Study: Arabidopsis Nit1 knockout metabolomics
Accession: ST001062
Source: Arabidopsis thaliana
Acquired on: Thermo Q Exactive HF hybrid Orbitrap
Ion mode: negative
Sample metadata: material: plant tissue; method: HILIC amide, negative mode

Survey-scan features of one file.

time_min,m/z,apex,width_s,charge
7.62,125.023,4.2e5,2,-
7.62,228.051,2.8e5,4,-
7.63,422.026,3.9e6,5,1
7.63,329.109,3.7e6,2,1
7.63,221.049,2.9e6,3,1
7.63,308.099,2.7e6,2,1
7.63,129.018,2.3e6,2,-
7.63,131.034,2.2e6,1,-
7.63,182.990,1.8e6,5,-
7.63,195.033,1.7e6,4,-
7.63,285.083,1.6e6,2,-
7.63,99.007,1.5e6,2,-
7.63,133.066,1.2e6,4,-
7.63,309.113,1.2e6,5,-
7.63,146.045,1.1e6,3,-
7.63,304.068,1.1e6,4,-
7.63,174.016,9.6e5,2,-
7.63,168.033,8.5e5,3,-
7.63,209.049,7.5e5,4,-
7.63,326.109,7.2e5,2,-
7.63,114.055,6.8e5,6,-
7.63,160.061,6.7e5,3,-
7.63,234.023,6.7e5,2,-
7.63,215.032,6.5e5,5,-
7.63,106.980,6.1e5,5,-
7.63,356.048,6.0e5,4,-
7.63,177.076,5.4e5,2,-
7.63,73.028,5.0e5,4,-
7.63,203.019,4.8e5,5,-
7.63,447.172,4.5e5,2,-
7.63,83.013,3.9e5,5,-
7.63,193.035,3.7e5,4,-
7.63,109.010,3.2e5,5,-
7.63,321.080,3.0e5,1,-
7.63,313.130,2.8e5,2,-
7.63,102.018,2.8e5,2,-
7.63,338.109,2.8e5,2,-
7.63,158.045,2.7e5,3,-
7.63,250.978,2.5e5,5,-
7.64,122.024,1.0e6,2,-
7.64,193.071,4.8e5,4,-
7.64,144.029,3.9e5,3,-
7.65,238.036,2.6e6,3,1
7.65,188.056,1.8e6,4,-
7.65,172.097,1.5e6,5,-
7.65,167.020,1.1e6,5,-
7.65,132.984,8.2e5,9,-
7.65,357.083,7.7e5,2,-
7.65,341.073,6.3e5,3,-
7.65,361.067,5.9e5,3,-
7.65,172.229,4.4e5,3,-
7.65,174.389,3.8e5,3,-
7.65,216.051,3.7e5,4,-
7.65,175.661,3.6e5,2,-
7.65,320.062,2.7e5,2,-
7.65,351.057,2.4e6,2,-
7.65,145.013,1.8e6,3,-
7.65,295.067,1.4e6,3,-
7.65,355.089,8.4e5,3,-
7.65,339.093,7.3e5,2,-
7.65,499.167,5.3e5,2,-
7.65,189.076,4.8e5,3,-
7.65,207.033,4.6e5,3,-
7.65,177.887,3.9e5,3,-
7.65,291.036,2.8e5,3,-
7.65,303.035,2.6e5,3,-
7.66,87.007,3.1e6,2,-
7.66,133.041,1.5e6,3,-
7.66,133.007,1.4e6,2,-
7.66,133.019,1.3e6,3,-
7.66,85.028,1.2e6,4,-
7.66,133.008,1.2e6,2,-
7.66,131.034,8.6e5,3,-
7.66,173.045,7.7e5,6,-
7.66,111.008,7.3e5,4,-
7.66,133.006,6.2e5,3,-
7.66,133.022,4.4e5,2,-
7.66,142.050,3.5e5,4,-
7.66,219.051,3.5e5,3,-
7.66,158.082,3.0e5,3,-
7.67,132.986,1.5e6,2,-
7.67,238.020,3.9e5,3,-
7.67,133.003,2.9e5,3,-
7.67,133.435,2.6e5,3,-
7.67,132.593,2.5e5,3,-
7.68,185.021,9.4e5,3,-
7.68,260.003,5.0e5,4,-
7.68,360.114,3.6e5,2,-
7.68,191.055,2.6e6,8,1
7.68,359.120,2.1e6,2,-
7.68,242.052,1.7e6,3,-
7.68,254.015,7.0e5,3,-
7.68,315.094,6.6e5,2,-
7.68,389.130,3.1e5,2,-
7.69,272.063,3.9e6,3,1
7.69,209.066,2.1e6,4,1
7.69,146.965,1.6e6,2,-
7.69,234.023,7.6e5,3,-
7.69,245.043,7.3e5,3,-
7.69,162.040,6.3e5,2,-
7.70,91.002,1.9e6,12,-
7.70,302.073,9.5e5,3,1
7.70,177.040,6.4e5,7,-
7.70,129.975,2.7e5,6,-
7.71,89.023,1.9e6,2,-
7.71,146.965,1.1e6,5,-
7.71,239.059,4.4e5,6,-
7.71,382.101,4.4e5,2,-
7.72,217.991,2.0e6,16,1
7.72,132.066,1.1e6,2,1
7.72,309.119,9.8e5,4,1
7.72,403.052,6.4e5,6,1
7.72,267.055,3.1e5,5,-
7.74,133.008,6.6e5,12,-
7.75,154.998,9.2e5,4,1
7.75,289.018,8.4e5,12,1
7.75,103.002,6.6e5,6,-
7.75,133.040,6.0e5,3,-
7.75,260.024,5.8e5,2,-
7.75,215.019,5.6e5,4,1
7.75,277.020,4.1e5,3,-
7.75,112.987,3.6e5,4,-
7.75,259.010,3.0e5,4,-
7.76,101.023,7.0e5,4,-
7.76,175.035,6.7e5,2,-
7.76,132.029,4.5e5,2,1
7.77,133.041,7.5e5,11,-
7.79,130.050,3.2e6,2,1
7.79,161.045,2.7e6,4,1
7.79,119.034,2.1e6,4,-
7.79,205.035,1.5e6,4,1
7.80,88.039,5.7e5,3,-
7.80,466.052,4.5e5,2,-
7.80,112.985,7.3e5,2,-
7.81,252.055,4.1e5,2,-
7.82,135.029,1.8e6,2,-
7.82,261.073,3.7e5,2,-
7.82,343.125,3.4e5,3,1
7.82,360.115,2.7e5,3,-
7.83,162.022,2.8e5,2,-
7.84,119.034,1.0e6,5,-
7.84,314.088,3.2e5,2,1
7.84,133.049,4.6e5,2,-
7.86,159.077,4.7e5,2,-
7.86,269.070,2.7e5,6,-
7.87,175.060,1.4e6,4,1
7.87,173.008,7.2e5,2,-
7.87,353.099,2.5e5,2,1
7.88,174.040,2.7e6,4,1
7.88,132.986,5.2e5,5,-
7.88,506.152,3.9e5,2,1
7.88,523.142,3.9e5,2,1
7.88,594.169,3.2e5,3,1
7.89,133.017,1.3e6,2,-
7.89,133.049,7.5e5,3,1
7.90,337.078,9.8e5,2,1
7.90,245.114,3.6e5,2,1
7.93,91.002,1.8e6,11,-
7.93,164.038,6.2e5,3,-
7.94,159.077,2.9e5,3,-
7.94,373.100,2.6e5,3,-
7.95,130.050,6.4e5,2,-
7.96,252.055,4.7e5,2,-
7.97,207.051,3.9e6,3,1
7.97,130.050,2.8e6,2,1
7.97,89.023,2.7e6,3,1
7.97,179.001,2.6e6,7,1
7.97,71.012,2.3e6,3,-
7.97,128.034,2.2e6,5,-
7.97,146.965,2.0e6,4,-
7.97,174.040,1.9e6,3,-
7.97,161.045,1.1e6,3,-
7.97,294.045,1.0e6,8,-
7.97,112.984,1.0e6,11,-
7.97,72.992,9.7e5,3,-
7.97,195.033,9.1e5,3,-
7.97,91.058,9.1e5,3,-
7.97,193.071,8.6e5,4,1
7.97,175.060,7.9e5,3,-
7.97,119.034,6.9e5,3,-
7.97,188.056,6.7e5,4,-
7.97,345.104,5.9e5,3,-
7.97,117.018,5.6e5,4,-
7.97,154.998,5.1e5,3,-
7.97,237.044,4.9e5,3,-
7.97,144.029,4.5e5,5,-
7.97,305.045,4.3e5,2,-
7.97,359.120,4.1e5,3,-
7.97,277.054,4.0e5,7,-
7.97,132.592,3.7e5,4,-
7.97,75.007,3.6e5,4,-
7.97,221.066,3.4e5,3,-
7.97,221.049,3.3e5,3,-
7.97,113.023,3.3e5,3,-
7.97,145.013,2.9e5,3,-
7.97,227.997,2.8e5,1,-
7.97,287.052,2.7e6,2,1
7.97,129.018,1.2e6,6,-
7.97,419.141,1.1e6,3,1
7.97,181.017,8.6e5,3,-
7.97,111.019,8.5e5,2,-
7.97,173.008,5.1e5,3,-
7.97,85.028,3.8e5,2,-
7.97,202.072,3.2e5,3,-
7.97,111.008,2.9e5,4,-
7.97,126.019,2.5e5,3,-
7.98,417.079,8.6e5,3,-
7.98,245.030,7.0e5,8,-
7.98,366.068,6.5e5,2,-
7.98,254.015,5.4e5,5,-
7.98,215.115,3.7e5,2,-
7.98,220.007,3.4e5,10,-
7.98,133.435,3.2e5,4,-
7.98,401.094,2.7e5,3,-
7.99,303.072,2.1e6,2,1
8.00,160.061,4.3e5,3,-
8.03,88.039,1.5e6,4,-
8.04,91.002,1.7e6,5,1
8.04,493.178,1.2e6,2,1
8.04,146.081,1.1e6,3,1
8.04,159.077,6.3e5,2,-
8.05,329.109,3.8e6,3,1
8.05,346.099,3.0e6,3,1
8.05,283.104,2.7e6,3,1
8.05,110.984,8.5e5,1,-
8.05,112.984,7.4e5,6,-
8.05,341.091,6.8e5,2,1
8.05,319.080,3.5e5,3,-
8.05,78.958,2.9e5,1,-
8.06,449.151,5.2e5,8,1
8.06,475.131,3.9e5,3,1
8.06,183.974,3.6e5,2,-
8.06,233.023,2.9e5,2,-
8.06,332.062,2.5e5,3,-
8.07,395.096,2.5e6,3,1
8.07,302.073,1.9e6,3,1
8.07,129.018,1.3e6,2,-
8.07,239.077,1.4e6,3,1
8.07,431.104,2.8e5,3,-
8.08,351.070,2.6e6,3,1
8.09,128.034,1.8e6,3,-
8.09,310.057,1.6e6,3,1
8.09,266.067,3.6e5,2,1
8.09,210.910,3.0e5,4,-
8.10,222.978,1.3e6,4,-
8.11,206.049,2.9e5,2,-
8.11,278.052,4.2e5,3,-
8.11,356.953,3.8e5,4,-
8.11,250.039,3.2e5,4,-
8.12,173.092,2.4e6,3,1
8.12,78.958,1.7e6,5,-
8.12,305.045,9.0e5,5,1
8.12,133.043,7.1e5,3,-
8.12,195.962,5.7e5,6,-
8.12,419.141,5.7e5,3,1
8.12,244.960,5.5e5,4,-
8.12,419.047,5.0e5,7,-
8.12,252.025,4.5e5,3,-
8.12,203.028,4.5e5,5,-
8.12,255.000,3.7e5,7,-
8.12,233.078,3.3e5,2,-
8.13,74.023,3.5e6,2,-
8.13,295.103,1.9e6,3,-
8.13,259.091,1.1e6,3,1
8.13,133.040,9.7e5,4,-
8.14,129.018,2.5e6,5,1
8.14,202.035,2.4e6,5,1
8.14,128.034,1.8e6,6,-
8.14,225.004,1.7e6,7,1
8.14,89.023,1.6e6,7,-
8.14,132.984,1.3e6,1,-
8.14,133.019,1.2e6,3,-
8.14,133.007,1.2e6,3,-
8.14,72.992,1.1e6,2,-
8.14,133.008,9.8e5,3,-
8.14,320.054,9.0e5,2,-
8.14,87.007,8.0e5,6,-
8.14,204.087,7.4e5,3,-
8.14,239.059,7.2e5,7,-
8.14,163.024,7.2e5,5,-
8.14,230.043,6.1e5,3,-
8.14,188.056,5.7e5,4,-
8.14,271.010,5.6e5,3,-
8.14,72.008,5.4e5,2,-
8.14,103.002,5.2e5,3,-
8.14,88.987,4.3e5,3,-
8.14,375.115,4.0e5,3,-
8.14,289.020,4.0e5,3,-
8.14,189.003,4.0e5,2,-
8.14,167.044,3.8e5,3,-
8.14,184.024,3.7e5,5,-
8.14,85.028,3.2e5,7,-
8.14,193.035,3.2e5,5,-
8.14,261.025,2.8e5,6,-
8.14,221.049,2.8e5,3,-
8.14,218.066,2.8e5,3,-
8.14,249.062,2.7e5,4,-
8.14,275.065,2.6e5,3,-
8.14,436.041,2.6e5,5,-
8.14,237.061,2.6e5,3,-
8.14,160.024,2.0e6,2,-
8.14,235.046,1.9e6,4,1
8.14,304.034,1.2e6,2,-
8.14,132.986,1.1e6,3,-
8.14,160.061,1.0e6,2,-
8.14,370.099,9.1e5,2,-
8.14,321.059,7.9e5,5,-
8.14,215.023,6.2e5,2,-
8.14,319.031,4.9e5,7,-
8.14,272.018,4.1e5,2,-
8.14,291.036,4.0e5,6,-
8.14,203.103,3.7e5,2,-
8.14,186.038,3.6e5,6,-
8.14,326.073,3.2e5,2,-
8.14,204.051,3.0e5,2,-
8.14,352.052,2.9e5,2,-
8.14,347.039,2.7e5,4,-
8.14,206.085,2.6e5,2,-
8.15,133.017,1.5e6,4,-
8.15,133.020,6.2e5,4,-
8.15,568.084,3.4e5,2,1
8.16,101.023,1.4e6,10,1
8.16,286.057,3.4e5,2,-
8.17,205.035,3.8e5,5,-
8.17,138.970,1.4e6,2,-
8.17,243.062,5.5e5,6,-
8.17,94.980,2.7e5,2,-
8.20,265.057,2.7e5,3,-
8.21,128.034,1.8e6,3,-
8.21,245.030,1.1e6,2,1
8.21,146.965,9.0e5,4,-
8.21,217.991,7.8e5,5,-
8.21,132.066,4.0e6,3,1
8.21,231.098,2.0e6,2,1
8.21,506.079,4.3e5,3,1
8.22,91.002,1.8e6,11,1
8.22,210.007,1.5e6,2,-
8.22,124.006,6.6e5,3,-
8.22,166.017,6.5e5,2,-
8.22,224.077,2.9e5,6,-
8.23,160.061,1.7e6,3,1
8.23,344.040,5.3e5,3,1
8.23,204.051,3.0e5,3,-
8.25,300.073,7.4e5,3,1
8.25,256.083,5.9e5,3,1
8.25,188.056,6.7e5,4,-
8.25,271.069,5.1e5,3,-
8.25,122.024,2.7e5,3,-
8.26,146.965,2.1e6,3,-
8.26,89.023,1.9e6,2,1
8.26,110.984,6.2e5,3,-
8.26,239.059,3.7e5,3,-
8.26,213.017,2.8e5,6,-
8.26,220.046,2.5e5,2,-
8.27,74.023,3.9e6,2,-
8.27,255.054,3.8e6,3,1
8.27,207.051,3.1e6,3,1
8.27,163.060,2.4e6,3,1
8.27,71.012,1.8e6,3,-
8.27,402.089,1.7e6,2,1
8.27,129.018,1.2e6,5,-
8.27,174.040,8.7e5,3,-
8.27,181.017,6.9e5,3,-
8.27,237.044,6.9e5,3,-
8.27,241.080,6.7e5,2,-
8.27,236.089,6.2e5,2,-
8.27,105.018,6.0e5,3,-
8.27,290.088,5.9e5,4,1
8.27,72.992,5.8e5,3,-
8.27,254.015,5.8e5,4,-
8.27,154.998,5.1e5,3,-
8.27,335.026,4.5e5,5,-
8.27,88.039,4.1e5,17,-
8.27,258.071,4.0e5,3,-
8.27,308.074,3.8e5,2,-
8.27,75.007,3.5e5,3,-
8.27,248.922,3.2e5,4,-
8.27,339.093,3.2e5,2,-
8.27,99.008,2.9e5,5,-
8.27,302.073,2.5e5,3,-
8.28,118.050,2.7e6,3,-
8.28,193.035,1.5e6,3,1
8.28,131.034,9.8e5,4,-
8.28,233.024,7.2e5,2,-
8.28,312.095,6.5e5,5,-
8.28,175.060,5.6e5,5,-
8.28,374.094,4.5e5,3,-
8.28,131.082,4.1e5,2,-
8.28,376.110,4.0e5,2,-
8.28,321.083,3.4e5,4,-
8.28,145.061,3.1e5,3,-
8.28,132.592,2.9e5,3,-
8.28,133.435,2.8e5,4,-
8.28,89.023,1.9e6,5,-
8.29,515.210,2.2e6,2,-
8.29,128.034,1.9e6,5,-
8.29,353.036,9.6e5,8,-
8.29,245.114,5.3e5,3,-
8.30,551.184,3.6e6,4,-
8.30,533.136,2.3e6,6,1
